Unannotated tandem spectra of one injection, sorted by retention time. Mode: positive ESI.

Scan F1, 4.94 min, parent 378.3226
{"peakList": [[378.321, 1.00], [286.286, 0.17], [244.131, 0.08], [315.162, 0.08], [376.288, 0.08], [199.145, 0.08], [242.250, 0.07], [373.138, 0.07], [355.124, 0.07], [207.197, 0.06], [298.276, 0.06], [304.228, 0.06], [376.255, 0.06], [210.884, 0.06]]}

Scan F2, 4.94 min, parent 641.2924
{"peakList": [[343.130, 1.00], [313.280, 0.21], [377.157, 0.15], [519.238, 0.14], [273.026, 0.13], [171.123, 0.12], [639.588, 0.12], [197.159, 0.12], [639.305, 0.12], [223.130, 0.11], [228.199, 0.11], [283.238, 0.10], [149.096, 0.09], [155.082, 0.09]]}

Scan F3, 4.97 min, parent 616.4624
{"peakList": [[413.977, 1.00], [599.432, 0.97], [117.090, 0.87], [393.976, 0.63], [540.007, 0.57], [289.942, 0.53], [267.941, 0.50], [321.150, 0.50], [175.138, 0.48], [613.312, 0.44], [245.937, 0.43], [245.141, 0.38], [274.934, 0.38], [455.983, 0.36]]}

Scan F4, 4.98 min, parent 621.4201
{"peakList": [[621.419, 1.00], [540.007, 0.50], [558.020, 0.28], [477.993, 0.25], [475.994, 0.24], [243.941, 0.20], [393.972, 0.20], [245.939, 0.18], [247.934, 0.18], [269.936, 0.15], [413.975, 0.15], [331.955, 0.14], [287.950, 0.13], [455.992, 0.13]]}

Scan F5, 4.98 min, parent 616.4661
{"peakList": [[616.467, 1.00], [117.092, 0.87], [243.943, 0.50], [290.919, 0.47], [288.933, 0.39], [246.921, 0.34], [475.988, 0.34], [291.939, 0.29], [245.946, 0.28], [599.428, 0.27], [613.352, 0.26], [349.180, 0.24], [269.942, 0.23], [331.957, 0.23]]}

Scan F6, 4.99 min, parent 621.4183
{"peakList": [[621.420, 1.00], [540.007, 0.39], [558.016, 0.21], [393.973, 0.20], [245.939, 0.19], [247.933, 0.17], [475.997, 0.16], [331.952, 0.16], [477.991, 0.15], [289.945, 0.15], [455.990, 0.12], [267.942, 0.12], [413.977, 0.12], [329.957, 0.11]]}

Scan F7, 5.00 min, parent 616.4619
{"peakList": [[616.455, 1.00], [117.093, 0.94], [245.940, 0.71], [175.136, 0.66], [131.071, 0.64], [540.005, 0.58], [613.326, 0.48], [269.938, 0.44], [599.437, 0.44], [247.930, 0.39], [287.948, 0.38], [600.437, 0.38], [477.997, 0.36], [246.920, 0.34]]}

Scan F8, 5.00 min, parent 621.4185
{"peakList": [[621.419, 1.00], [540.008, 0.36], [331.954, 0.16], [245.938, 0.14], [477.992, 0.13], [558.016, 0.12], [393.970, 0.12], [247.932, 0.12], [475.995, 0.12], [246.922, 0.11], [351.959, 0.10], [290.928, 0.10], [267.942, 0.09], [289.943, 0.09]]}

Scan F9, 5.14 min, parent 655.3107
{"peakList": [[357.149, 1.00], [343.131, 0.75], [358.148, 0.21], [286.161, 0.16], [243.155, 0.13], [339.240, 0.13], [147.084, 0.12], [199.041, 0.12], [648.305, 0.12], [247.120, 0.11], [271.845, 0.11], [179.107, 0.11], [124.081, 0.10], [163.127, 0.10]]}

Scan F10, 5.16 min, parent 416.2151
{"peakList": [[119.086, 1.00], [135.080, 0.22], [120.090, 0.12], [397.314, 0.04], [147.064, 0.04], [271.209, 0.04], [129.056, 0.03]]}

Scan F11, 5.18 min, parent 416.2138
{"peakList": [[119.086, 1.00], [135.080, 0.13], [120.090, 0.11], [414.316, 0.05], [281.139, 0.04], [392.706, 0.04], [397.302, 0.04], [121.101, 0.03], [147.068, 0.03], [173.130, 0.03]]}

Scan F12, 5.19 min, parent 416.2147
{"peakList": [[119.087, 1.00], [120.090, 0.17], [135.080, 0.12], [119.066, 0.06], [271.201, 0.04], [133.065, 0.04], [281.135, 0.04], [205.189, 0.03], [216.154, 0.03], [107.086, 0.03], [127.040, 0.03], [158.077, 0.03], [151.114, 0.03], [87.047, 0.03]]}

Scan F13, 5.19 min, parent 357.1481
{"peakList": [[357.147, 1.00], [355.246, 0.18], [100.123, 0.11], [279.230, 0.11], [324.138, 0.11], [267.177, 0.10], [150.095, 0.09], [293.213, 0.09], [128.143, 0.08], [131.084, 0.08], [195.139, 0.08], [121.102, 0.07], [135.025, 0.07], [154.126, 0.07]]}

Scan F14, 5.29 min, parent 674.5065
{"peakList": [[674.497, 1.00], [117.093, 0.46], [357.154, 0.18], [233.174, 0.17], [131.071, 0.16], [657.471, 0.16], [671.432, 0.15], [91.056, 0.14], [197.155, 0.12], [330.212, 0.12], [358.152, 0.12], [435.378, 0.11], [264.285, 0.11], [672.291, 0.10]]}

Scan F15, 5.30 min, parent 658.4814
{"peakList": [[117.091, 1.00], [233.173, 0.51], [175.133, 0.45], [117.075, 0.28], [176.137, 0.22], [407.306, 0.18], [658.480, 0.18], [655.326, 0.13], [628.843, 0.12], [349.255, 0.11], [503.395, 0.10], [139.116, 0.10], [649.633, 0.10], [177.142, 0.09]]}

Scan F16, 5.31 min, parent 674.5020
{"peakList": [[674.509, 1.00], [131.070, 0.40], [657.482, 0.22], [117.089, 0.22], [357.151, 0.18], [233.177, 0.17], [305.200, 0.16], [490.694, 0.16], [175.134, 0.15], [176.140, 0.14], [177.126, 0.14], [659.482, 0.13], [615.253, 0.12], [147.086, 0.12]]}

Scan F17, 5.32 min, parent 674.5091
{"peakList": [[674.513, 1.00], [233.180, 0.34], [359.138, 0.32], [358.149, 0.22], [599.330, 0.21], [512.736, 0.19], [555.363, 0.17], [649.367, 0.17], [485.955, 0.16], [668.986, 0.16], [479.316, 0.16], [595.398, 0.15], [139.073, 0.14], [117.091, 0.14]]}

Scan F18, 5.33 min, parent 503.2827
{"peakList": [[503.284, 1.00], [501.310, 0.24], [457.284, 0.10], [427.226, 0.08], [400.803, 0.08], [352.103, 0.08], [405.998, 0.08], [485.151, 0.07], [183.127, 0.07], [231.213, 0.07], [327.271, 0.07], [105.074, 0.07], [121.063, 0.07], [325.192, 0.07]]}

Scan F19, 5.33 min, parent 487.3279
{"peakList": [[426.138, 1.00], [421.132, 0.99], [485.340, 0.79], [484.798, 0.73], [451.118, 0.65], [173.132, 0.64], [300.216, 0.64], [231.047, 0.62], [365.166, 0.61], [97.029, 0.59], [189.162, 0.59], [444.158, 0.59], [449.172, 0.58], [85.062, 0.49]]}

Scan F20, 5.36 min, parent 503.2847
{"peakList": [[503.281, 1.00], [399.239, 0.14], [307.187, 0.12], [428.240, 0.10], [457.279, 0.10], [145.103, 0.09], [176.142, 0.08], [379.093, 0.08], [483.821, 0.08], [204.132, 0.08], [357.157, 0.07], [247.171, 0.07], [152.090, 0.07], [481.669, 0.07]]}

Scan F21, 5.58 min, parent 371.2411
{"peakList": [[371.242, 1.00], [226.161, 0.05], [262.990, 0.05], [183.124, 0.04], [317.287, 0.04], [171.119, 0.04], [196.085, 0.04], [347.209, 0.04], [133.099, 0.04], [191.182, 0.04], [84.082, 0.04], [220.125, 0.04], [328.226, 0.03], [163.148, 0.03]]}

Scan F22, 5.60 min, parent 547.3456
{"peakList": [[547.344, 1.00], [545.361, 0.07], [544.313, 0.03], [199.170, 0.03], [95.090, 0.03], [177.111, 0.02], [155.045, 0.02], [159.119, 0.02], [527.221, 0.02], [99.087, 0.02], [188.096, 0.02], [213.108, 0.02], [159.144, 0.02], [545.448, 0.02]]}

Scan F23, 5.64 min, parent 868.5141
{"peakList": [[542.321, 1.00], [483.248, 0.44], [543.326, 0.32], [104.107, 0.14], [484.243, 0.11], [485.256, 0.07], [544.314, 0.07], [131.071, 0.07], [337.281, 0.06], [866.549, 0.06], [146.985, 0.06], [776.552, 0.05], [133.098, 0.05], [231.134, 0.05]]}

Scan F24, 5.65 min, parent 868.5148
{"peakList": [[542.320, 1.00], [483.250, 0.46], [543.327, 0.28], [484.256, 0.18], [146.982, 0.12], [544.320, 0.10], [439.239, 0.07], [539.254, 0.05], [132.095, 0.05], [91.057, 0.05], [341.112, 0.05], [343.186, 0.05], [483.316, 0.05], [700.906, 0.05]]}

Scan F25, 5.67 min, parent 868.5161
{"peakList": [[542.319, 1.00], [543.333, 0.45], [483.252, 0.40], [104.108, 0.17], [484.246, 0.09], [219.138, 0.08], [696.935, 0.07], [865.562, 0.07], [337.276, 0.06], [665.298, 0.06], [209.130, 0.06], [355.272, 0.06], [485.253, 0.06], [539.852, 0.05]]}

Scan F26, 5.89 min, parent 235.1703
{"peakList": [[235.171, 1.00], [179.109, 0.13], [184.103, 0.02], [219.133, 0.01], [180.111, 0.01], [122.104, 0.01], [197.117, 0.01], [195.007, 0.01], [123.043, 0.01], [156.978, 0.01], [179.084, 0.01], [79.969, 0.01]]}

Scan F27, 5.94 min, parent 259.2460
{"peakList": [[230.249, 1.00], [240.233, 0.29], [259.246, 0.21], [231.250, 0.17], [212.236, 0.09], [241.233, 0.08]]}

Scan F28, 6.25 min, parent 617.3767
{"peakList": [[617.371, 1.00], [227.201, 0.92], [614.893, 0.29], [133.087, 0.28], [614.450, 0.28], [89.061, 0.24], [615.391, 0.19], [228.205, 0.19], [615.447, 0.12], [597.422, 0.11], [177.114, 0.11], [221.140, 0.09], [291.233, 0.09], [606.376, 0.08]]}

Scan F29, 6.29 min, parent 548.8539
{"peakList": [[133.086, 1.00], [89.062, 0.94], [177.114, 0.85], [548.853, 0.78], [546.332, 0.52], [121.066, 0.52], [545.332, 0.46], [227.204, 0.42], [547.338, 0.41], [477.269, 0.41], [85.103, 0.40], [247.208, 0.39], [291.235, 0.39], [209.115, 0.37]]}

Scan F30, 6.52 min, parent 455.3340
{"peakList": [[455.335, 1.00], [441.317, 0.08], [452.806, 0.07], [115.035, 0.06], [437.061, 0.05], [368.273, 0.05], [313.266, 0.05], [377.213, 0.05], [227.196, 0.05], [174.105, 0.05], [318.908, 0.05], [367.688, 0.04], [397.327, 0.04], [182.058, 0.04]]}

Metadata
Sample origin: Homo sapiens
Instrument: maXis
Study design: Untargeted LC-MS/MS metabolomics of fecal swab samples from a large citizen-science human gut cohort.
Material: feces
Clinical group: healthy
Extract: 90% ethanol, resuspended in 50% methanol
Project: AmericanGut3K dataset
MassIVE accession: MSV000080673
